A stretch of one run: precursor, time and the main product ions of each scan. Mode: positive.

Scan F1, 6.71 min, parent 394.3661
m/z Relative
129.961 7
133.085 30
160.123 8
177.110 15
195.122 100
196.125 10
271.264 19
377.325 96
378.328 36
379.326 16

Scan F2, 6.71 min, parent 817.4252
m/z Relative
105.032 34
129.053 38
295.149 23
441.206 46
545.229 100
599.281 43
641.313 23
696.366 34
752.522 30
813.443 26

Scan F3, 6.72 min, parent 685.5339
m/z Relative
133.086 95
177.113 72
221.141 74
265.164 51
271.259 72
309.192 58
315.291 45
327.201 70
353.212 48
503.311 100

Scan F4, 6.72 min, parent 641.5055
m/z Relative
133.085 100
177.112 53
221.136 51
265.165 40
315.290 70
325.197 90
337.107 96
338.109 54
341.173 43
459.278 87

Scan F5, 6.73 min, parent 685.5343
m/z Relative
133.085 78
177.110 61
183.209 57
221.141 53
265.166 37
283.176 38
309.189 39
353.221 43
415.245 40
503.310 100

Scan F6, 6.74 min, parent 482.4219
m/z Relative
133.086 14
177.112 26
183.211 7
221.142 7
283.175 92
284.177 18
316.292 7
465.379 100
466.380 26
467.387 5

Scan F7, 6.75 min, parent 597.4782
m/z Relative
133.087 90
177.113 100
183.211 49
221.140 68
227.239 57
265.163 40
283.175 36
327.197 54
415.257 86
416.259 38

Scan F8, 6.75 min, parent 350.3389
m/z Relative
107.067 8
127.145 7
128.152 7
133.084 13
151.096 100
152.103 14
177.076 9
178.983 8
333.300 28
334.299 9

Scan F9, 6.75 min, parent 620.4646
m/z Relative
183.130 38
229.222 42
288.930 45
291.189 42
322.274 75
323.276 50
325.201 100
435.329 38
616.499 40
617.493 45

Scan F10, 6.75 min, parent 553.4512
m/z Relative
133.086 47
177.112 38
183.211 19
221.140 21
271.263 24
309.184 15
315.288 15
371.227 100
372.230 30
509.432 15

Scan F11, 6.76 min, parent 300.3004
m/z Relative
109.102 15
123.117 14
145.086 17
239.238 38
245.227 14
257.251 90
258.250 46
282.277 36
283.261 100
284.269 19

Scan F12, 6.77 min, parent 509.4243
m/z Relative
117.091 22
133.087 41
177.113 59
221.140 29
239.151 24
271.261 28
315.290 22
327.202 100
328.202 37
465.371 20

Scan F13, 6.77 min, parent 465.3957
m/z Relative
105.076 9
133.086 58
134.086 11
135.102 9
177.112 50
227.237 12
283.175 100
284.177 16
373.210 10
443.230 13

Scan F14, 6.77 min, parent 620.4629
m/z Relative
133.084 51
179.148 35
191.105 34
221.137 35
321.238 42
322.270 45
323.273 55
592.662 33
617.479 100
618.409 35

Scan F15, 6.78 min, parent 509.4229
m/z Relative
133.086 72
177.112 65
221.138 30
239.148 15
265.166 13
271.261 17
283.181 18
315.284 13
327.200 100
328.209 38

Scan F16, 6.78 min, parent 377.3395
m/z Relative
89.059 6
127.149 6
133.086 24
134.091 5
155.064 6
165.123 6
177.109 18
195.122 100
196.133 5
246.227 6

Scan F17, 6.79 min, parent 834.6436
m/z Relative
133.085 100
177.110 56
253.075 37
271.267 42
373.244 39
433.949 34
543.138 34
713.121 41
817.594 75
832.478 48

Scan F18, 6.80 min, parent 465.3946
m/z Relative
133.086 46
177.113 44
183.213 8
195.125 14
227.237 6
239.150 19
271.261 6
283.177 100
284.181 18
315.290 7

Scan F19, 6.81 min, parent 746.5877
m/z Relative
117.089 13
133.086 23
221.138 21
265.163 21
309.194 17
315.289 15
547.331 29
729.534 100
730.530 47
731.546 15

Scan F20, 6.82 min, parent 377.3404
m/z Relative
107.071 10
133.086 48
134.089 7
151.098 9
173.132 5
177.111 20
195.071 5
195.123 100
196.124 19
336.248 6

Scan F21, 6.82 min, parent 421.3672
m/z Relative
111.010 9
133.085 38
134.092 10
158.014 11
177.114 16
195.119 9
217.036 9
239.148 100
240.151 17
361.220 9

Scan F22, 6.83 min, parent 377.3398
m/z Relative
108.087 6
111.114 6
127.148 6
133.084 40
151.097 9
177.114 15
183.210 9
195.123 100
196.126 19
290.053 6

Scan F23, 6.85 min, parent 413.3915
m/z Relative
105.069 16
108.089 16
151.095 38
159.118 25
213.163 27
255.217 20
259.210 17
333.301 34
395.365 100
396.368 20

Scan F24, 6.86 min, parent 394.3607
m/z Relative
133.086 23
177.111 14
183.210 9
195.123 100
196.126 12
197.128 5
271.267 8
377.326 69
378.329 25
379.333 6

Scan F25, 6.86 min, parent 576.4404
m/z Relative
192.144 10
197.131 10
225.213 11
327.318 12
395.369 25
395.452 12
413.375 100
414.379 14
556.448 13
558.419 11

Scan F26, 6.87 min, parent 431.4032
m/z Relative
151.097 33
155.105 13
333.299 100
334.299 17
355.284 16
395.367 37
396.367 16
411.367 12
413.377 65
414.378 19

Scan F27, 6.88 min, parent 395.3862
m/z Relative
113.133 4
133.086 20
177.112 9
195.123 100
196.126 14
197.130 3
377.327 28
378.327 12

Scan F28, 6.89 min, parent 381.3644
m/z Relative
105.071 49
129.072 49
131.079 56
133.084 57
133.101 68
145.102 100
159.115 83
173.135 71
195.124 49
255.214 49

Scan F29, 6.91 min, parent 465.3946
m/z Relative
133.086 63
177.114 43
183.209 20
184.216 12
195.124 14
221.130 10
239.150 20
271.262 9
283.175 100
284.179 11

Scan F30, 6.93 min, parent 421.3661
m/z Relative
117.091 11
133.086 51
134.087 10
143.073 8
177.113 21
183.213 17
195.123 18
221.132 9
239.149 100
391.312 10

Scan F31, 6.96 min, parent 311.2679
m/z Relative
111.122 76
141.110 69
155.064 79
210.189 72
227.162 79
229.036 79
267.173 86
271.265 66
293.249 83
309.128 100

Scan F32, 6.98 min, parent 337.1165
m/z Relative
153.058 54
208.174 59
264.117 66
273.186 54
275.313 63
303.243 68
317.214 59
317.252 56
335.128 59
335.253 100

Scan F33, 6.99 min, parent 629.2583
m/z Relative
105.038 85
111.080 85
164.077 81
190.129 93
221.164 81
223.176 81
279.113 100
336.683 85
373.114 89
583.113 85

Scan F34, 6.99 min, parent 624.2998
m/z Relative
105.032 47
163.075 100
164.078 39
178.046 9
201.061 10
221.120 31
369.132 16
432.385 10
605.445 10
622.032 17

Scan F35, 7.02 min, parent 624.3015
m/z Relative
95.089 8
105.033 36
123.038 9
163.076 100
164.079 26
202.974 7
221.118 40
427.172 9
429.374 8
447.381 8

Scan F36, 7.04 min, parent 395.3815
m/z Relative
133.087 25
133.100 27
145.102 58
147.116 20
159.116 37
195.123 79
247.242 22
255.211 21
377.326 100
378.329 20

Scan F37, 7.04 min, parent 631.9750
m/z Relative
133.087 35
139.073 25
261.112 30
409.135 36
508.210 20
622.930 32
623.432 19
629.235 100
630.234 49
630.435 18

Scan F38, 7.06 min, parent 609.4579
m/z Relative
133.087 32
163.074 17
177.111 15
395.370 100
396.368 17
589.381 10
600.925 28
601.425 19
607.269 10
607.342 11

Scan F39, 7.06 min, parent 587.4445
m/z Relative
103.070 27
131.074 27
155.178 29
372.293 32
411.361 34
545.342 29
566.558 30
578.909 100
579.413 39
585.920 34

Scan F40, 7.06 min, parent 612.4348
m/z Relative
311.255 13
395.368 100
396.372 20
471.312 11
600.931 15
601.424 18
603.413 15
609.442 58
609.940 43
610.438 18

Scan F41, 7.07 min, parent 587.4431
m/z Relative
133.087 38
141.110 21
333.189 39
446.829 22
462.385 22
578.909 100
579.415 67
579.915 38
584.150 27
585.374 26

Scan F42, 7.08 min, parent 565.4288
m/z Relative
133.087 23
467.384 19
482.403 47
483.408 31
487.362 100
488.370 39
556.897 68
557.403 37
559.372 58
563.362 20

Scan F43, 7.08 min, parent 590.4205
m/z Relative
133.086 48
177.108 27
333.188 26
411.364 33
578.909 40
579.407 31
581.387 50
587.426 99
587.925 78
588.426 100

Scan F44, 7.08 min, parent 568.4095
m/z Relative
177.112 37
487.359 82
488.367 41
556.898 53
557.404 23
559.371 34
559.880 29
565.415 100
565.913 100
566.413 43

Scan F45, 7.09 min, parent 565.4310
m/z Relative
133.085 38
177.111 33
327.757 16
465.379 20
482.403 30
487.360 49
488.365 17
556.900 100
557.401 41
559.379 24

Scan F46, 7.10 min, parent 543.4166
m/z Relative
124.081 23
133.085 25
465.376 26
490.847 22
534.885 100
535.383 51
535.893 22
537.359 20
537.866 21
541.310 19

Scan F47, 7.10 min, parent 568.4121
m/z Relative
133.087 12
487.358 30
488.358 17
539.505 19
556.903 36
557.904 16
559.374 16
565.408 100
565.909 91
566.420 33

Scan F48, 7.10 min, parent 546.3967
m/z Relative
133.088 12
377.209 14
534.886 22
535.387 29
535.889 14
537.364 15
537.869 18
543.398 100
543.900 72
544.400 26

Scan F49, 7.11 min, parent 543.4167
m/z Relative
133.087 37
177.114 17
285.276 15
534.884 100
535.389 71
535.883 37
536.888 16
537.359 45
538.371 15
540.398 16

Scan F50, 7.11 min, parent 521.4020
m/z Relative
102.068 15
133.084 26
177.109 13
333.189 12
375.196 14
512.870 100
513.373 76
513.878 30
515.348 33
515.852 20

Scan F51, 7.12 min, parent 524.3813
m/z Relative
133.085 14
384.237 10
512.867 32
513.374 42
514.366 10
515.347 42
515.850 13
521.386 79
521.885 100
522.385 25

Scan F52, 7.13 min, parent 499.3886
m/z Relative
133.085 15
177.111 9
254.144 11
392.752 10
395.229 10
490.860 100
491.362 80
491.858 26
493.336 52
493.836 20

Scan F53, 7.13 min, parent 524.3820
m/z Relative
285.283 19
417.229 19
512.870 67
513.376 48
513.873 29
515.349 33
515.849 31
521.386 100
521.888 50
522.383 29

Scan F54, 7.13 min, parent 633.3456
m/z Relative
133.080 71
147.044 84
359.093 74
489.329 74
513.382 100
514.394 87
595.452 77
630.253 84
630.391 77
631.430 77

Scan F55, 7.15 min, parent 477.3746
m/z Relative
133.085 6
177.111 6
362.721 6
373.213 12
468.846 100
469.349 48
469.845 22
471.323 26
471.827 23
472.324 7

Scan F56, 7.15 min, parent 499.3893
m/z Relative
133.086 12
177.092 19
221.135 19
490.860 100
491.360 73
491.852 23
492.371 14
493.337 58
493.832 38
496.364 12

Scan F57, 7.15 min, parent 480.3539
m/z Relative
133.085 32
177.114 21
373.212 21
468.846 100
469.347 72
469.847 41
471.323 98
471.825 56
477.360 74
477.861 52

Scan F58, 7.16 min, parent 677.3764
m/z Relative
163.080 71
222.129 44
337.100 55
365.134 55
557.403 100
558.413 85
597.391 45
597.452 47
663.477 45
675.423 45

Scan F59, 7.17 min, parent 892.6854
m/z Relative
131.069 76
133.088 58
177.113 59
221.144 71
309.196 52
329.306 41
441.263 47
795.548 68
875.632 100
876.628 55

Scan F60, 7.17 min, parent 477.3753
m/z Relative
133.085 14
177.110 18
221.137 11
327.757 12
468.847 100
469.348 54
469.848 14
471.324 43
471.827 32
472.330 11

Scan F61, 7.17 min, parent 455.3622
m/z Relative
133.085 14
254.141 13
340.207 13
348.724 17
351.207 22
446.831 100
447.334 72
447.835 30
449.310 63
449.811 35

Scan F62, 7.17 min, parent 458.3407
m/z Relative
133.086 20
340.207 17
351.204 28
446.834 29
447.333 49
447.835 30
449.310 100
449.813 49
450.310 28
455.845 29

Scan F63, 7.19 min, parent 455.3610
m/z Relative
133.086 16
221.140 17
340.207 30
351.201 31
446.834 100
447.336 51
447.833 37
449.310 77
449.810 28
450.312 21

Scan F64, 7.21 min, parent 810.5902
m/z Relative
124.079 18
178.117 16
265.119 16
304.282 19
480.071 21
484.354 21
806.617 92
807.529 19
807.605 100
808.600 16

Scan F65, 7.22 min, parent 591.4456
m/z Relative
107.050 4
197.133 3
393.350 6
411.362 100
412.365 36
413.366 7
429.373 12
430.380 5
589.428 4

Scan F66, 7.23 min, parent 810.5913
m/z Relative
132.079 29
170.077 30
199.166 30
209.096 38
222.117 32
389.265 29
526.367 33
789.578 57
806.614 100
807.612 30

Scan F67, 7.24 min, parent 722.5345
m/z Relative
116.080 33
305.247 39
307.126 33
493.343 37
701.393 36
707.440 43
718.554 100
719.495 40
719.563 85
720.562 87

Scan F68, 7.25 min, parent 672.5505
m/z Relative
92.035 13
133.085 38
175.098 13
177.107 31
210.123 13
381.183 13
567.445 17
653.167 15
655.496 100
656.503 41

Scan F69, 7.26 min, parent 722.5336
m/z Relative
133.084 66
135.094 32
337.103 44
365.138 52
467.371 46
597.366 32
718.152 32
718.555 100
719.464 40
719.552 62

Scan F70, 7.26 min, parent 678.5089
m/z Relative
173.099 35
175.105 33
243.146 54
329.305 36
337.102 76
365.141 100
657.500 38
658.505 56
674.539 71
675.532 50

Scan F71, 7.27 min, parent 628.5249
m/z Relative
221.138 23
285.277 39
311.291 26
329.301 27
395.370 19
397.241 18
416.270 25
611.472 100
612.477 42
625.402 18

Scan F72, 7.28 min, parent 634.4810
m/z Relative
135.115 100
141.117 56
191.084 56
213.163 59
368.195 59
472.274 56
569.225 59
614.495 87
631.449 62
631.511 69

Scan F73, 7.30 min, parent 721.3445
m/z Relative
105.034 100
106.037 46
177.092 65
221.135 42
311.294 49
376.999 38
377.198 80
378.197 45
718.493 38
719.419 38

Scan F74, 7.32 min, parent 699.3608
m/z Relative
105.033 32
177.090 100
178.095 18
213.114 8
337.105 60
338.103 9
377.195 64
378.203 24
505.240 8
577.305 19

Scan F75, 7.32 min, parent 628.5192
m/z Relative
177.110 23
183.098 19
185.164 18
201.171 17
283.258 22
329.311 21
330.298 17
355.241 19
611.475 100
612.476 36

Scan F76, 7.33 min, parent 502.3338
m/z Relative
112.089 20
141.113 100
142.119 10
151.077 9
156.083 8
330.228 9
356.269 10
364.144 9
499.288 10
499.370 20

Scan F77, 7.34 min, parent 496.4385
m/z Relative
133.086 15
177.112 15
221.138 4
265.172 4
283.176 30
285.280 10
329.305 7
479.394 100
480.398 22
481.399 5

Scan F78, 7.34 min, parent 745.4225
m/z Relative
95.087 6
219.176 6
250.084 7
379.276 14
384.194 100
385.196 45
402.203 17
513.339 7
743.425 7
743.466 11

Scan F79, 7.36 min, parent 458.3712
m/z Relative
107.085 100
121.101 60
127.058 71
130.070 69
157.083 69
215.159 60
257.151 74
293.214 66
349.223 66
380.706 71

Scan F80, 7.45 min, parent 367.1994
m/z Relative
135.122 11
151.096 7
243.097 6
252.082 11
285.278 7
322.866 8
350.304 8
365.136 100
365.333 5
367.198 11

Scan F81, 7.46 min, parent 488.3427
m/z Relative
188.099 8
195.123 19
285.285 8
313.270 7
381.315 8
391.341 100
392.347 16
393.346 8
408.367 16
445.173 10

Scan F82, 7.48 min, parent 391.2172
m/z Relative
95.052 8
149.022 32
153.069 8
167.032 15
225.081 8
251.047 100
252.050 30
295.261 51
298.144 9
388.392 15

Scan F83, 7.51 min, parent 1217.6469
m/z Relative
129.988 32
177.090 100
201.113 32
202.114 53
221.075 32
284.158 32
367.147 34
377.193 91
695.388 43
817.582 37

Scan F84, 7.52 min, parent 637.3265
m/z Relative
149.094 30
265.107 28
298.158 27
337.025 58
372.232 27
470.147 29
496.324 30
525.176 45
581.234 100
635.400 36

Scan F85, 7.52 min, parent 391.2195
m/z Relative
113.006 14
140.115 10
147.084 9
149.024 13
167.031 9
233.034 13
251.047 100
252.049 25
325.196 8
389.395 16

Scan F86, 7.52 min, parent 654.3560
m/z Relative
144.090 10
261.106 11
337.025 29
337.104 12
393.091 16
469.119 14
581.254 15
637.305 100
638.311 45
639.316 17

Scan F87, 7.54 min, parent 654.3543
m/z Relative
176.022 6
337.023 21
337.103 8
338.031 14
393.082 11
431.030 7
637.308 100
638.309 38
639.315 8
652.420 9

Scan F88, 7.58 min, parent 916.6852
m/z Relative
247.933 19
309.278 100
321.931 34
433.939 19
453.951 26
543.966 22
565.969 43
657.969 20
677.979 54
789.991 97

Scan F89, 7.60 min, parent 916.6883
m/z Relative
229.921 30
247.930 41
250.914 45
309.277 100
319.932 40
321.928 62
565.960 58
675.988 36
677.978 63
789.986 89

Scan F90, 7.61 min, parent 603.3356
m/z Relative
117.089 42
142.938 100
195.060 40
221.081 53
379.319 45
435.290 45
441.310 69
470.350 47
483.368 74
484.373 69

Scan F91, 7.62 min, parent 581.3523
m/z Relative
177.113 3
271.264 5
283.263 18
284.267 5
480.399 5
501.376 100
502.379 26
503.385 11
565.432 9
579.360 4

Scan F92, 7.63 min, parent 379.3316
m/z Relative
98.000 29
145.101 40
151.097 35
203.175 23
313.203 43
331.213 100
332.216 34
333.299 46
362.300 24
377.269 61

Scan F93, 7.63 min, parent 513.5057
m/z Relative
109.100 14
192.182 11
239.238 89
240.241 35
257.247 100
258.249 26
259.256 10
275.258 22
510.336 19
511.344 13

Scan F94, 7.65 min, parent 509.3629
m/z Relative
95.083 17
103.074 17
201.165 21
239.236 57
257.247 100
283.176 32
284.174 18
467.354 17
485.828 18
507.368 18

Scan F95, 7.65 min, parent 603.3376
m/z Relative
142.939 58
177.112 72
327.201 49
483.370 89
483.775 67
523.421 99
524.452 56
592.923 100
601.425 49
601.435 97

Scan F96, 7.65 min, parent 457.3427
m/z Relative
95.087 24
109.104 25
113.096 21
141.100 24
313.201 38
356.723 22
415.167 26
419.290 23
455.190 27
455.337 100

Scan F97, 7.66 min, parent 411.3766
m/z Relative
107.087 55
123.120 100
165.166 52
183.119 60
239.125 95
357.313 52
372.198 60
387.198 52
394.326 71
409.292 86

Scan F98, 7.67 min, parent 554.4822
m/z Relative
117.090 12
133.087 21
177.111 14
255.266 12
299.295 15
301.214 10
327.202 21
343.319 11
537.436 100
538.441 39

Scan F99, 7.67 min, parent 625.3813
m/z Relative
105.070 6
141.115 4
201.154 5
341.776 5
437.348 5
505.786 5
542.453 5
545.400 100
546.403 29
547.402 12

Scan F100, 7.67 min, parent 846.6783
m/z Relative
107.967 42
147.076 38
173.156 52
175.993 40
231.197 38
433.349 48
551.445 45
691.363 42
794.529 38
808.000 100

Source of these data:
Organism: Homo sapiens
Acquired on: maXis
Preparation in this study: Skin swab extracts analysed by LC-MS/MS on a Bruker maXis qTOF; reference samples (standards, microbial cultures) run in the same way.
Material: skin swab
Dataset: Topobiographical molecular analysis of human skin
